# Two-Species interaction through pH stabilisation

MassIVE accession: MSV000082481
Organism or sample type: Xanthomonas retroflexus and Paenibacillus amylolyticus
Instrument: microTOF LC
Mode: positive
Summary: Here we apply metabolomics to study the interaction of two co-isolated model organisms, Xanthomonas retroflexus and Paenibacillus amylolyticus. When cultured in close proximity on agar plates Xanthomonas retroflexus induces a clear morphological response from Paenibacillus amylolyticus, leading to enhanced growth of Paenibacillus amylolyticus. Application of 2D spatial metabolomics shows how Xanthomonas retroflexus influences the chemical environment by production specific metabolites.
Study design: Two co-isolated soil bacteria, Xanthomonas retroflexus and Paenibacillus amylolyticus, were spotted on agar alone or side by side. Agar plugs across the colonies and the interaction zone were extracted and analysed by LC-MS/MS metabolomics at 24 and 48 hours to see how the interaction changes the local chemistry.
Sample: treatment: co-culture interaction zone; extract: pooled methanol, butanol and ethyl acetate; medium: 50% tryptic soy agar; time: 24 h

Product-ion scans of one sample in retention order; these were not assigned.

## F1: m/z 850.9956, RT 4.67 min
<pre>
169.136/42,
211.147/36,
231.173/68,
324.230/24,
338.137/59,
409.210/67,
437.204/100,
438.206/25,
441.307/33,
550.288/31
</pre>

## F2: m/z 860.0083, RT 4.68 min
<pre>
169.136/36,
211.148/29,
231.173/54,
324.231/19,
338.137/45,
409.209/54,
437.204/100,
438.208/21,
441.309/31,
550.286/25
</pre>

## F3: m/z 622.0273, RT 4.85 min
<pre>
331.957/5,
393.977/4,
413.973/3,
455.987/3,
475.996/5,
477.989/6,
540.008/17,
541.010/3,
558.019/5,
622.030/100
</pre>

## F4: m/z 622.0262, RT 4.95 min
<pre>
331.956/4,
393.974/4,
415.976/4,
455.987/3,
475.997/3,
477.989/8,
540.008/18,
541.001/3,
558.016/5,
622.031/100
</pre>

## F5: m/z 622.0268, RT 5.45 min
<pre>
269.933/4,
331.958/4,
393.971/5,
455.989/4,
475.993/4,
477.989/7,
540.005/20,
541.011/3,
558.018/6,
622.030/100
</pre>

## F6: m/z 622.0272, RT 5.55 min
<pre>
331.956/5,
351.961/3,
393.973/8,
455.990/6,
475.994/8,
477.987/9,
540.008/17,
541.009/3,
558.016/6,
622.030/100
</pre>

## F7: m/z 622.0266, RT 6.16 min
<pre>
289.948/3,
351.969/3,
393.974/5,
415.976/3,
455.986/4,
475.993/4,
477.990/9,
540.007/18,
558.017/7,
622.030/100
</pre>

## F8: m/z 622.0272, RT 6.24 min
<pre>
331.956/3,
393.972/7,
413.977/4,
415.976/3,
455.989/3,
475.998/6,
477.990/6,
540.008/20,
558.023/5,
622.031/100
</pre>

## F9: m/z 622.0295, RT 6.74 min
<pre>
289.947/3,
331.958/3,
393.974/4,
413.978/4,
455.985/3,
475.999/4,
477.989/6,
540.007/15,
558.018/5,
622.029/100
</pre>

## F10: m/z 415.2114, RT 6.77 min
<pre>
133.068/100,
134.074/15,
202.112/5,
363.273/10
</pre>

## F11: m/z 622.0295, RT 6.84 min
<pre>
331.957/3,
393.971/4,
413.980/4,
415.976/4,
475.993/4,
477.989/6,
540.010/17,
541.010/4,
558.019/4,
622.031/100
</pre>

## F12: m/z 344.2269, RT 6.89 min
<pre>
167.088/61,
177.073/27,
178.081/22,
179.086/22,
195.082/74,
205.076/17,
223.078/100,
224.080/24,
233.061/15,
251.071/29
</pre>

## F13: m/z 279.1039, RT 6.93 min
<pre>
152.065/28,
165.073/32,
167.089/100,
177.073/50,
178.080/96,
179.087/22,
194.076/25,
195.083/66,
205.073/26,
223.079/22
</pre>

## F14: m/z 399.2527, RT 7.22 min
<pre>
98.063/5,
128.075/7,
138.130/22,
156.068/5,
166.126/5,
184.135/31,
212.133/5,
230.139/6,
352.322/100,
353.327/22
</pre>

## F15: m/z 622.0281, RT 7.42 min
<pre>
331.956/3,
393.971/5,
413.978/3,
415.970/3,
455.986/5,
475.989/4,
477.989/7,
540.005/15,
558.015/4,
622.030/100
</pre>

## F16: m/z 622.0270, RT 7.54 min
<pre>
331.958/5,
351.959/3,
393.973/6,
413.976/3,
455.986/5,
475.991/4,
477.990/8,
540.004/19,
558.022/5,
622.028/100
</pre>

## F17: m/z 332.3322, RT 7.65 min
<pre>
91.056/30,
240.271/100,
241.275/19,
332.332/46
</pre>

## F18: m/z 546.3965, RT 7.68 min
<pre>
121.068/33,
133.088/11,
147.086/9,
165.094/24,
177.117/10,
209.119/10,
247.208/100,
248.214/15,
291.235/97,
292.238/17
</pre>

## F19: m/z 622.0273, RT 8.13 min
<pre>
289.947/3,
331.952/3,
393.973/6,
413.973/4,
455.985/3,
475.996/6,
477.990/8,
540.008/17,
558.017/7,
622.029/100
</pre>

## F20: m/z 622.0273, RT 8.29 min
<pre>
289.945/5,
393.972/6,
413.978/5,
415.976/4,
455.990/5,
475.995/6,
477.990/8,
540.006/21,
558.019/7,
622.031/100
</pre>

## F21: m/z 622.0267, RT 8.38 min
<pre>
331.963/4,
351.962/3,
393.975/6,
413.974/3,
415.971/4,
475.994/4,
477.987/7,
540.008/20,
558.012/7,
622.030/100
</pre>

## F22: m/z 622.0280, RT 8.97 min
<pre>
331.959/4,
351.961/3,
393.975/6,
413.979/3,
455.992/4,
475.993/6,
477.988/6,
540.007/16,
558.020/6,
622.029/100
</pre>

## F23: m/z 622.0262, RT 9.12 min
<pre>
393.971/5,
413.976/5,
415.975/5,
455.988/3,
475.992/4,
477.998/5,
540.004/20,
558.016/7,
622.029/100
</pre>

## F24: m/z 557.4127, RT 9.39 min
<pre>
223.066/89,
225.048/76,
267.002/27,
281.054/40,
285.013/69,
299.063/70,
300.065/41,
355.071/100,
356.073/41,
357.070/29
</pre>

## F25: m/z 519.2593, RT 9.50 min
<pre>
243.136/100,
251.046/67,
307.113/65,
312.134/22,
363.173/68,
364.175/29,
386.208/28,
387.183/22,
388.182/22,
463.243/23
</pre>

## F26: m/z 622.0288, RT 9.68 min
<pre>
219.175/9,
363.270/15,
364.272/6,
381.279/9,
455.982/5,
477.986/9,
540.002/16,
558.015/6,
585.429/7,
622.028/100
</pre>

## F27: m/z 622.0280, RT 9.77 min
<pre>
219.177/4,
331.955/4,
363.269/6,
381.280/13,
393.967/5,
475.997/5,
477.987/13,
540.005/15,
558.014/4,
622.030/100
</pre>

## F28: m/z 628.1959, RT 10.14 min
<pre>
223.066/58,
225.046/35,
267.001/23,
281.054/29,
285.011/50,
299.063/54,
355.070/100,
356.071/36,
357.068/18,
359.029/25
</pre>

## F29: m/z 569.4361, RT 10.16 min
<pre>
157.104/17,
219.176/29,
220.180/6,
251.144/15,
307.206/26,
308.208/7,
363.270/100,
364.271/25,
567.371/7,
569.433/54
</pre>

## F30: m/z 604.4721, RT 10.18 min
<pre>
144.108/5,
157.105/8,
219.177/9,
251.142/7,
307.209/9,
363.270/50,
364.273/13,
569.435/100,
570.438/48,
571.444/13
</pre>

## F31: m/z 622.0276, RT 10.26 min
<pre>
219.178/5,
331.957/3,
393.973/4,
455.985/4,
475.996/5,
477.989/8,
540.007/16,
541.009/3,
558.017/6,
622.030/100
</pre>

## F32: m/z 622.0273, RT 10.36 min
<pre>
219.177/4,
289.946/4,
393.973/8,
455.985/5,
475.999/5,
477.991/7,
540.007/19,
558.014/5,
585.429/5,
622.030/100
</pre>

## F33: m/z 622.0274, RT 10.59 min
<pre>
393.970/5,
409.154/12,
465.219/37,
466.223/7,
477.988/9,
521.281/18,
540.005/16,
619.394/7,
620.394/5,
622.028/100
</pre>

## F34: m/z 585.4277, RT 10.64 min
<pre>
203.143/8,
219.177/100,
220.178/14,
249.131/17,
267.141/17,
305.191/23,
323.200/11,
379.264/18,
529.368/16,
585.429/79
</pre>

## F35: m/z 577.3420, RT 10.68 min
<pre>
315.116/5,
337.098/10,
371.178/5,
393.161/37,
394.165/6,
449.224/100,
450.227/19,
465.215/4,
505.286/83,
506.289/19
</pre>

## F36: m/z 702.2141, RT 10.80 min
<pre>
223.066/39,
225.046/19,
281.052/25,
285.010/35,
299.061/53,
341.020/19,
355.070/100,
356.071/40,
357.071/21,
359.029/50
</pre>

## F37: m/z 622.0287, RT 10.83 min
<pre>
269.938/2,
331.955/3,
393.972/5,
413.973/3,
415.978/2,
475.993/4,
477.988/7,
540.007/16,
558.018/5,
622.028/100
</pre>

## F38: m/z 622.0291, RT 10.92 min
<pre>
275.118/4,
393.974/5,
413.970/5,
455.985/3,
475.989/7,
477.994/6,
540.005/16,
558.019/6,
581.375/4,
622.028/100
</pre>

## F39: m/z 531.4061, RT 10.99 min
<pre>
143.019/12,
161.027/5,
251.050/32,
307.112/35,
363.173/100,
364.179/7,
401.224/6,
419.235/29,
457.291/5,
475.292/5
</pre>

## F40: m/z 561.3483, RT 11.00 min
<pre>
251.052/13,
307.113/33,
337.098/17,
363.173/92,
364.178/18,
393.162/25,
419.234/30,
449.224/100,
450.228/28,
505.286/17
</pre>

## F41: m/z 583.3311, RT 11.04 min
<pre>
219.178/100,
220.179/14,
265.127/23,
321.190/22,
415.227/16,
471.290/61,
472.296/18,
497.278/23,
498.284/17,
527.350/19
</pre>

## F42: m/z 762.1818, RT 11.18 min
<pre>
223.067/56,
281.053/34,
299.064/68,
355.070/75,
400.985/93,
401.986/38,
415.036/50,
418.995/100,
475.003/54,
489.054/52
</pre>

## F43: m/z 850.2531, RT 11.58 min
<pre>
223.068/19,
281.054/16,
285.012/20,
299.065/29,
341.019/18,
355.071/100,
356.072/32,
357.069/16,
359.029/33,
429.089/18
</pre>

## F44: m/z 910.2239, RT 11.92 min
<pre>
223.067/28,
281.052/28,
299.062/50,
355.069/100,
359.030/43,
400.984/26,
415.036/46,
418.994/32,
475.002/51,
489.054/32
</pre>

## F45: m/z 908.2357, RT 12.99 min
<pre>
223.067/34,
281.055/33,
285.012/32,
299.063/51,
341.018/20,
355.071/100,
356.072/33,
357.068/17,
359.030/36,
429.089/17
</pre>

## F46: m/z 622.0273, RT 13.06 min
<pre>
331.958/4,
351.963/4,
393.976/3,
413.976/7,
455.986/4,
475.995/4,
477.992/3,
540.008/16,
558.022/5,
622.029/100
</pre>

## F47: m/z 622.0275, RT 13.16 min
<pre>
393.965/7,
413.982/5,
475.993/5,
477.990/6,
540.006/17,
558.018/5,
622.029/100
</pre>

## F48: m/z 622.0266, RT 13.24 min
<pre>
351.965/3,
393.975/5,
413.975/4,
415.972/3,
455.994/4,
477.988/9,
540.007/14,
541.012/3,
558.021/5,
622.030/100
</pre>

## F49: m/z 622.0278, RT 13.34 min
<pre>
331.960/4,
393.973/7,
413.977/3,
415.977/3,
455.988/4,
475.993/4,
477.987/7,
540.007/18,
558.020/6,
622.031/100
</pre>

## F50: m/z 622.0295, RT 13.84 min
<pre>
331.953/3,
393.971/4,
413.973/3,
415.972/3,
455.985/4,
475.993/4,
477.987/6,
540.005/16,
558.017/4,
622.028/100
</pre>

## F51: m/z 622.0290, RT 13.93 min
<pre>
331.955/2,
393.970/4,
413.977/4,
415.969/3,
455.988/4,
475.993/4,
477.986/8,
540.006/17,
558.017/6,
622.029/100
</pre>
